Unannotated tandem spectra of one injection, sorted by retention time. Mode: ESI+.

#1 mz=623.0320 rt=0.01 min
125.9667:4 269.9247:5 287.9348:4 289.9315:5 331.9454:9 351.9524:8 353.9443:5 393.9638:16 395.9606:4 413.9721:12 415.9660:12 455.9839:17 457.9795:5 475.9902:19 477.9855:35 540.0045:84 541.0087:8 558.0156:29 623.0324:100

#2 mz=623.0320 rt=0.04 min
269.9229:4 289.9313:5 331.9438:8 351.9514:7 393.9643:16 395.9594:4 413.9705:9 415.9659:14 455.9830:14 457.9798:6 475.9895:16 477.9852:29 540.0043:75 541.0065:8 558.0154:24 623.0328:100

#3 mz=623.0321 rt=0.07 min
289.9308:4 331.9456:8 351.9485:8 353.9477:5 393.9628:19 413.9713:11 415.9649:11 455.9817:17 457.9800:5 475.9898:19 477.9845:35 478.9787:4 540.0040:89 541.0070:9 558.0146:29 623.0316:100

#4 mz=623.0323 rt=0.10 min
289.9312:6 331.9461:9 351.9504:6 393.9650:18 413.9709:12 415.9644:10 455.9836:18 457.9773:6 475.9910:19 477.9852:34 478.9876:4 540.0040:92 541.0094:8 558.0139:29 623.0316:100

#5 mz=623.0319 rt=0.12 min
289.9317:7 331.9425:8 351.9513:6 393.9636:16 413.9705:11 415.9680:12 455.9832:15 457.9785:5 475.9893:19 477.9865:33 540.0035:87 541.0061:7 558.0159:24 623.0326:100

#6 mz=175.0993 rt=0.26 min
70.0342:100 71.0178:2 71.0390:4 72.0488:3 98.0343:4 112.0611:3 116.0452:14 130.0735:38 131.0758:3 158.0707:3 175.1003:6

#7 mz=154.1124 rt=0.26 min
68.0189:8 81.0157:3 82.0235:5 83.0310:12 93.0171:14 95.0331:100 96.0361:3 110.0455:25 154.1129:11

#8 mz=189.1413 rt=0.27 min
67.0224:3 70.0336:3 84.0160:6 84.0519:100 85.0363:2 85.0544:4 128.0456:3 130.0621:14 144.1158:16 189.1429:4

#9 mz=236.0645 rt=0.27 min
86.0304:12 87.0158:31 97.0009:21 98.0321:15 100.0476:7 104.0796:7 112.0130:8 118.0608:100 128.0452:13 140.0476:13 142.0291:5 148.9893:34 152.0487:6 158.0592:6 162.0222:62 162.0917:7 164.0199:7 164.0506:24 177.0473:22 182.0599:27 200.0734:24 218.0849:45

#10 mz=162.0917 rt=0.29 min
60.0493:2 84.0150:6 84.9997:54 102.0648:94 103.0124:73 103.0674:5 162.0918:100

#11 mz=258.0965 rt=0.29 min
71.0423:2 86.0679:27 98.9570:15 104.0806:71 105.0835:3 124.0150:4 124.9755:100 166.0427:14 184.0543:57 185.0574:3 258.0965:6

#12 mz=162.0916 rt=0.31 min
58.0347:2 60.0510:4 84.0157:17 84.9995:53 98.0344:5 102.0644:88 103.0124:73 103.0684:4 104.0166:3 116.0451:4 160.1127:2 162.0916:100

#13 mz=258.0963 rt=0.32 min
86.0677:25 98.9569:13 104.0805:72 105.0838:3 124.0147:4 124.9754:100 166.0421:13 184.0543:62 185.0585:2 258.0959:5

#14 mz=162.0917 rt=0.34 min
60.0481:2 69.0029:3 70.0334:2 83.0296:3 84.0150:30 84.9754:2 85.0002:51 86.0319:6 87.0160:2 98.0306:2 101.0333:4 102.0645:80 103.0119:60 103.0695:3 105.0431:2 116.0445:7 144.1148:4 145.0224:2 160.0904:2 160.1130:5 162.0913:100

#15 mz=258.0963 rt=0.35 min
84.0157:3 84.0514:2 86.0676:23 98.9569:16 104.0804:69 105.0838:2 124.0161:3 124.9754:100 130.0264:4 166.0423:13 184.0543:56 185.0576:3 258.0959:5

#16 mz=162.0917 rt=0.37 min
60.0350:6 69.0015:5 83.0202:7 84.0154:46 84.9994:52 86.0326:9 87.0162:6 102.0645:92 103.0117:78 103.0648:6 114.0292:6 116.0450:11 160.0892:5 162.0910:100

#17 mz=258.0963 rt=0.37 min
71.0418:2 84.0154:5 84.0523:4 86.0681:31 98.9566:12 104.0806:76 105.0839:4 123.0303:2 124.0140:6 124.9753:100 130.0262:10 132.0786:4 142.9842:2 158.9749:2 166.0417:12 184.0547:63 185.0569:3 196.0508:3 258.0964:9

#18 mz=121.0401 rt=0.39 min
77.0085:100 78.0090:15 79.0249:5 80.0222:7 91.0267:57 95.0222:39 96.0195:5 102.0199:26 103.0275:56 104.0293:8 105.0182:74 105.0419:16 106.0249:10 121.0394:11

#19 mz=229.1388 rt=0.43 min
70.0343:17 96.0536:4 98.9481:2 114.0296:9 114.0658:7 124.0142:2 124.0513:7 126.0669:2 127.0076:8 142.0636:100 143.0649:7 170.0621:4 229.1387:93

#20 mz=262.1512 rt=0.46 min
84.9996:100 86.0671:17 87.0041:5 97.0012:8 98.0322:4 98.0699:4 99.0160:4 114.0279:6 126.0304:4 128.0840:5 144.0797:15 145.0268:14 162.0897:4 164.0499:5 180.0830:3 182.0610:5 182.0956:10 185.0628:3 200.1097:33 218.1224:3 228.1048:3 262.1513:27

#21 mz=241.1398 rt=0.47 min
84.0513:4 98.0687:1 98.9474:1 114.0295:1 126.0315:1 128.0821:5 144.0782:3 150.0738:1 152.0849:1 158.0613:1 164.0610:1 165.0327:1 168.0808:3 196.0788:12 197.0818:1 198.0914:1 213.1409:2 241.1397:100

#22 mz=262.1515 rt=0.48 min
81.0027:5 84.9997:100 86.0023:5 86.0330:9 87.0063:10 97.0013:11 98.0322:9 140.0428:7 144.0802:21 145.0256:8 162.0912:7 164.0845:5 182.0611:7 190.0519:6 200.1097:32 203.0743:5 204.0707:5 212.0676:5 217.0622:7 228.1037:7 246.1171:5 262.1525:24

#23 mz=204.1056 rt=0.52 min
67.0228:5 69.0389:11 84.9316:9 85.0015:7 85.0611:5 90.0293:9 95.0338:5 98.0690:96 99.0728:5 114.0320:7 133.9908:5 136.0525:6 140.0837:7 158.0952:100

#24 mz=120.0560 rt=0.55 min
77.0084:73 78.9569:6 91.0256:54 95.0209:16 102.0191:5 103.0275:100 104.0301:12 105.0176:47 106.0213:8 118.0401:8 120.0566:17

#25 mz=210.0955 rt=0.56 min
77.0088:7 84.9305:3 91.0260:12 93.0412:11 94.0403:3 95.0223:6 103.0277:39 105.0179:6 121.0402:100 122.0449:4 146.0378:3 176.9600:3

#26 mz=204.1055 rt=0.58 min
88.0107:11 98.0695:25 102.0282:13 114.0288:8 116.0478:3 116.0835:2 158.0961:100 159.0996:5

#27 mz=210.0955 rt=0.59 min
77.0098:11 84.9311:10 91.0258:18 93.0407:20 98.9476:5 103.0280:36 105.0194:11 121.0395:100 122.0437:7 136.0784:4 174.9651:4 176.9593:3 186.9459:4

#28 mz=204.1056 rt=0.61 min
86.0684:3 88.0124:4 98.0694:24 102.0275:12 114.0267:6 116.0456:9 126.0678:3 132.0778:3 157.9902:3 158.0966:100 159.0986:4

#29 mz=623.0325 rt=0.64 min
331.9449:9 333.9409:4 351.9508:8 393.9635:16 395.9588:4 413.9716:10 415.9659:11 455.9828:18 475.9895:15 477.9855:34 478.9814:4 540.0032:77 541.0098:10 558.0151:29 623.0309:100

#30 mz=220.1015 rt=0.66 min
69.9982:27 72.0136:5 72.9981:6 85.0363:13 90.0264:39 95.0213:41 96.0534:10 97.9969:61 103.0473:4 112.0508:5 113.0360:10 116.0092:8 124.0514:100 125.0544:8 142.0632:24 143.0670:4 145.9899:4 146.0471:7 156.0776:7 160.0759:6 184.0780:19 202.0894:35

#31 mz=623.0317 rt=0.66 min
289.9317:5 331.9429:9 351.9521:6 393.9622:16 413.9709:11 415.9664:12 455.9834:14 457.9762:5 475.9901:17 477.9843:28 540.0042:91 541.0092:10 558.0153:29 623.0322:100

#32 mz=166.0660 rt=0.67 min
77.0102:7 84.9300:31 91.0248:6 93.0446:6 102.0174:6 103.0281:73 105.0437:5 107.0242:8 119.0505:7 120.0560:100 121.0587:11

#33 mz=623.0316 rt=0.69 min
289.9295:5 290.9158:4 331.9439:9 351.9514:7 353.9481:4 393.9642:18 413.9703:13 415.9665:12 455.9831:17 457.9796:5 475.9880:18 477.9861:31 540.0043:83 541.0088:10 558.0157:29 623.0319:100

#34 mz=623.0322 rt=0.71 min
289.9310:5 291.9261:4 331.9433:10 351.9532:7 353.9460:4 373.9576:4 393.9648:20 413.9702:12 415.9673:13 455.9831:18 457.9773:5 475.9906:19 477.9849:30 540.0038:92 541.0073:12 558.0153:27 623.0317:100

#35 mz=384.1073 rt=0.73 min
136.0386:18 148.0375:3 162.0565:29 163.0603:3 188.0382:20 189.0405:2 192.0327:16 193.0360:3 206.0494:11 234.0474:18 252.0582:100 253.0633:13 254.0659:3 384.1071:7

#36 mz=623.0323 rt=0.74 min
287.9337:4 289.9315:6 290.9170:5 331.9442:11 351.9503:6 353.9483:5 393.9643:18 395.9597:4 413.9717:13 415.9686:12 455.9824:16 457.9810:4 475.9899:21 477.9855:31 540.0041:93 541.0072:9 558.0151:30 623.0323:100

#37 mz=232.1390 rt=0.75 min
84.0550:3 84.9996:100 127.0091:3 132.9048:2 144.0796:10 150.0330:5 173.0600:10 232.1364:5

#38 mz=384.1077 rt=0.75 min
105.0438:2 136.0387:15 162.0565:25 163.0614:4 188.0375:15 192.0333:15 206.0528:14 207.0515:3 234.0466:14 252.0589:100 253.0623:12

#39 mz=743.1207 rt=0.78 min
105.0431:18 122.0718:12 540.0083:3 622.0286:100 623.0312:17 624.0292:2

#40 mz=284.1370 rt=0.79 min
79.0244:3 103.0276:4 105.0434:100 106.0467:9 117.0463:2 134.0730:29 146.0739:2 164.0869:3 176.0883:4 206.0958:2 248.1133:12 249.1181:3 266.1251:56 267.1282:5

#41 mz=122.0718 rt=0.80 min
77.0087:49 78.0108:6 79.0244:33 80.0214:6 95.0221:21 96.0199:3 103.0276:55 104.0354:4 105.0183:31 105.0436:100 106.0480:8

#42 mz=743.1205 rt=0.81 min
105.0432:14 106.0461:2 122.0714:18 540.0082:3 622.0290:100 623.0323:18 624.0268:2

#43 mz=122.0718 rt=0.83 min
77.0087:43 78.0081:8 79.0248:26 80.0274:8 95.0220:19 96.0181:5 103.0280:37 104.0301:7 105.0176:23 105.0436:100 106.0210:8 106.0453:15

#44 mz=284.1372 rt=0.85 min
103.0259:5 105.0432:100 106.0449:8 129.0455:3 134.0730:24 144.0591:2 146.0744:3 176.0859:2 206.1007:2 248.1136:19 249.1183:4 266.1247:55 267.1307:6

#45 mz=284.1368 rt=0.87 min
79.0251:3 103.0265:4 105.0437:100 106.0471:8 134.0730:12 146.0757:4 176.0867:3 248.1128:27 249.1153:2 266.1254:50 267.1308:6

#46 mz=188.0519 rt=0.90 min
84.9308:6 91.0261:22 97.9399:2 103.0272:5 115.0288:42 116.0353:8 117.0352:21 118.0395:100 119.0447:8 130.0381:4 132.0202:3 142.0419:28 143.0508:60 144.0576:34 145.0581:4 146.0378:28 147.0398:5 155.0391:7 160.0520:3 170.0396:9

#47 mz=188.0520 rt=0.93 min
91.0263:22 115.0295:40 116.0325:9 117.0345:16 118.0399:100 119.0425:7 127.0297:2 141.0352:2 142.0424:26 143.0494:66 144.0573:26 145.0406:4 146.0380:33 147.0423:2 155.0388:4 170.0402:8 188.0513:3

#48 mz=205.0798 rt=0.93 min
91.0258:7 115.0288:19 116.0354:3 117.0329:14 118.0402:100 119.0429:6 130.0411:14 131.0468:2 132.0566:28 142.0424:21 143.0501:42 144.0582:37 145.0618:3 146.0376:91 147.0415:6 155.0396:4 159.0705:16 160.0545:3 170.0393:18 188.0513:12

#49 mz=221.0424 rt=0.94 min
78.9975:4 81.0281:6 98.9491:5 105.0428:4 107.0340:30 108.0418:85 109.0442:6 112.9680:3 120.0557:10 123.0702:3 159.0594:6 169.0456:7 170.0495:4 185.0638:81 186.0705:100 187.0720:7 221.0437:26

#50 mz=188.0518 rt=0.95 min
84.9308:7 91.0260:20 105.0448:3 115.0294:31 116.0353:7 117.0353:17 118.0401:100 119.0419:6 140.0294:3 141.0378:3 142.0438:25 143.0504:62 144.0588:26 146.0378:23 155.0402:4 170.0396:10

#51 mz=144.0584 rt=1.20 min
77.0087:7 89.0116:6 91.0263:34 96.0201:8 115.0279:82 116.0350:13 117.0334:60 118.0475:7 128.0251:51 142.0443:19 144.0583:100

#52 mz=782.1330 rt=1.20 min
144.0585:100 145.0624:16 161.0866:18 162.0913:6 622.0295:16 623.0378:2

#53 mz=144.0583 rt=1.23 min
77.0087:3 89.0096:4 90.0170:3 91.0260:43 92.0311:2 95.0204:3 101.0123:2 102.0193:2 103.0283:7 104.0228:2 105.0177:3 115.0293:72 116.0334:17 117.0329:52 118.0377:9 126.0219:3 127.0306:17 128.0259:17 129.0305:4 142.0425:21 144.0582:100

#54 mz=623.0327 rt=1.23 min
289.9335:7 331.9443:9 351.9503:7 353.9461:5 393.9646:17 413.9709:11 415.9647:9 455.9823:15 475.9889:18 477.9841:31 540.0040:81 541.0070:8 558.0142:24 623.0319:100

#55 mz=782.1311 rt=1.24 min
144.0582:100 145.0616:10 161.0866:19 162.0903:2 622.0286:19 623.0319:3

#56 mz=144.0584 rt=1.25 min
65.0066:2 77.0087:2 89.0103:4 90.0182:5 91.0261:32 103.0282:9 105.0177:3 115.0290:84 116.0342:21 117.0342:52 118.0396:8 126.0227:3 127.0294:15 128.0258:16 129.0330:5 134.0370:2 142.0425:16 144.0579:100

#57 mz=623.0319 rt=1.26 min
269.9228:4 289.9309:5 331.9430:10 351.9520:8 353.9491:5 393.9630:16 413.9698:11 415.9641:9 455.9830:14 457.9762:5 475.9885:16 477.9842:30 540.0029:95 541.0067:10 558.0161:27 623.0316:100

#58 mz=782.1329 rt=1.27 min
144.0582:100 145.0616:13 161.0865:14 162.0900:3 622.0280:18 623.0291:3

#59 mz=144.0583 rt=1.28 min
77.0076:3 89.0099:3 90.0184:4 91.0267:31 95.0219:3 102.0186:3 103.0265:3 115.0287:82 116.0343:14 117.0335:53 118.0379:8 126.0200:3 127.0295:17 128.0271:17 129.0297:7 142.0429:21 144.0580:100

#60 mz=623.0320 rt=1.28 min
289.9322:6 291.9290:4 331.9435:8 351.9517:6 393.9652:18 413.9711:12 415.9664:13 455.9831:17 457.9792:6 475.9895:21 477.9851:37 540.0037:86 541.0065:11 558.0139:30 623.0317:100

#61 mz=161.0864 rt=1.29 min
91.0256:9 115.0290:20 116.0340:4 117.0430:21 118.0465:4 127.0311:4 128.0263:3 143.0505:37 144.0578:100 145.0609:9 155.0381:15

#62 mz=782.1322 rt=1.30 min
144.0583:100 145.0612:13 161.0858:15 162.0890:2 622.0294:16 623.0366:3

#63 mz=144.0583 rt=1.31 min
77.0090:6 84.9314:3 89.0106:8 90.0171:12 91.0260:31 92.0284:2 103.0295:3 104.0214:4 105.0213:3 115.0287:91 116.0347:22 117.0345:53 118.0394:9 126.0220:2 127.0293:12 128.0282:16 129.0322:7 142.0419:14 144.0576:100

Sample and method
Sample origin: Schizophyllum commune
MS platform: impact HD
Material: mushroom fruiting body tissue
Setting: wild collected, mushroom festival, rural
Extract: methanol
Dataset: Mount Pisgah Mushrooms 2019 Samples
Tags: Mushrooms, Mount Pisgah
